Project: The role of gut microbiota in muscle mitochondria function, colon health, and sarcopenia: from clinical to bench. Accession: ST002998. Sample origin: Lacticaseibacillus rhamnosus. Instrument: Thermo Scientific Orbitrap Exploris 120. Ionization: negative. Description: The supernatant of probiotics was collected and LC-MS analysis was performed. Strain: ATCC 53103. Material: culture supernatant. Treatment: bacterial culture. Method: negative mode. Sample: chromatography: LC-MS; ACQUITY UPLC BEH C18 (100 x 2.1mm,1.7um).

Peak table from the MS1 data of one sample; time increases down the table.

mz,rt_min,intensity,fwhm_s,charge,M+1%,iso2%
266.1,1.86,1.2e6,6,-,-,-
216.1,1.86,7.5e5,6,-,-,-
289.1,1.86,3.7e5,6,-,-,-
139.1,1.86,3.4e5,4,-,-,-
380.1,1.86,2.9e5,7,-,-,-
513.2,1.86,2.5e5,4,-,-,-
316.2,1.86,2.1e5,3,-,-,-
278.1,1.87,1.5e6,7,1,10,-
368.2,1.87,5.0e5,5,-,-,-
269.1,1.87,4.2e5,7,-,-,-
124.0,1.87,2.6e5,9,-,-,-
330.1,1.87,1.7e5,7,-,-,-
461.2,1.87,1.4e5,9,-,-,-
257.1,1.88,1.3e6,5,-,-,-
166.1,1.88,4.3e5,5,-,-,-
425.2,1.88,3.2e5,3,-,-,-
308.1,1.88,2.6e5,7,-,-,-
350.1,1.88,2.3e5,5,-,-,-
477.2,1.88,2.3e5,4,-,-,-
430.2,1.88,2.1e5,4,-,-,-
408.2,1.88,1.6e5,6,-,-,-
306.1,1.89,1.4e6,5,-,-,-
246.1,1.89,1.3e6,5,-,-,-
244.1,1.89,1.3e6,5,-,-,-
372.1,1.89,1.0e6,4,-,-,-
435.1,1.89,8.5e5,5,1,21,-
298.1,1.89,6.1e5,10,-,-,-
325.1,1.89,5.0e5,5,-,-,-
422.2,1.89,3.5e5,3,-,-,-
371.2,1.89,2.8e5,5,-,-,-
399.1,1.89,2.7e5,7,-,-,-
242.1,1.89,2.4e5,13,-,-,-
331.1,1.89,2.3e5,6,-,-,-
445.1,1.89,1.8e5,10,-,-,-
277.1,1.89,1.7e5,3,-,-,-
394.1,1.89,1.7e5,10,-,-,-
431.1,1.89,1.3e5,6,-,-,-
304.1,1.89,8.0e4,7,-,-,-
283.3,1.91,3.4e5,17,-,-,-
469.2,1.91,3.2e5,11,-,-,-
514.3,1.91,3.2e5,5,-,-,-
333.1,1.91,2.7e5,7,-,-,-
374.2,1.91,2.4e5,4,-,-,-
388.1,1.91,2.0e5,8,-,-,-
384.1,1.91,1.9e5,6,-,-,-
539.2,1.91,1.5e5,5,-,-,-
669.4,1.91,1.3e5,9,-,-,-
346.1,1.91,9.9e4,4,-,-,-
198.1,1.92,1.1e6,7,-,-,-
271.1,1.92,8.8e5,6,-,-,-
328.2,1.92,5.5e5,8,-,-,-
376.1,1.92,5.3e5,5,-,-,-
364.1,1.92,4.9e5,7,-,-,-
413.1,1.92,3.0e5,10,-,-,-
382.1,1.92,2.5e5,5,-,-,-
412.1,1.92,2.2e5,13,-,-,-
506.3,1.92,1.5e5,5,-,-,-
462.1,1.92,1.4e5,5,-,-,-
491.2,1.92,1.2e5,3,-,-,-
224.2,1.92,1.1e5,8,-,-,-
446.1,1.92,9.1e4,11,-,-,-
474.1,1.93,9.2e5,5,1,25,12
151.0,1.93,6.3e5,5,-,-,-
107.1,1.93,2.6e5,4,-,-,-
504.3,1.93,2.5e5,7,-,-,-
153.0,1.94,1.4e6,5,-,-,-
152.0,1.94,5.1e5,4,-,-,-
111.0,1.94,4.2e5,5,-,-,-
109.0,1.94,4.1e5,7,-,-,-
496.1,1.94,2.6e5,5,-,-,-
351.1,1.94,1.2e5,6,-,-,-
262.0,1.95,9.0e5,13,-,-,-
312.2,1.95,6.0e5,7,-,-,-
362.1,1.95,5.7e5,7,-,-,-
235.0,1.95,5.5e5,11,-,-,-
421.1,1.95,3.3e5,8,-,-,-
252.1,1.95,3.0e5,15,-,-,-
96.0,1.95,2.9e5,6,-,-,-
127.0,1.95,2.4e5,11,-,-,-
390.1,1.95,2.1e5,4,-,-,-
303.2,1.95,2.0e5,8,-,-,-
347.1,1.95,1.7e5,12,-,-,-
483.1,1.95,1.6e5,10,1,35,-
148.0,1.95,1.4e5,10,-,-,-
140.0,1.95,1.3e5,9,-,-,-
209.1,1.95,1.1e5,12,-,-,-
538.2,1.95,1.1e5,8,-,-,-
599.2,1.95,9.1e4,9,-,-,-
251.0,1.95,7.7e4,4,-,-,-
302.1,1.95,6.9e4,10,-,-,-
378.1,1.96,7.3e5,7,-,-,-
393.0,1.96,4.9e5,7,-,-,-
446.3,1.96,2.8e5,4,1,22,27
276.1,1.96,2.7e5,5,-,-,-
370.1,1.96,2.2e5,7,-,-,-
294.1,1.96,1.9e5,5,-,-,-
315.1,1.96,1.3e5,13,-,-,-
301.1,1.96,7.6e4,15,-,-,-
137.0,1.96,6.2e4,11,-,-,-
247.1,1.97,6.1e5,4,1,18,-
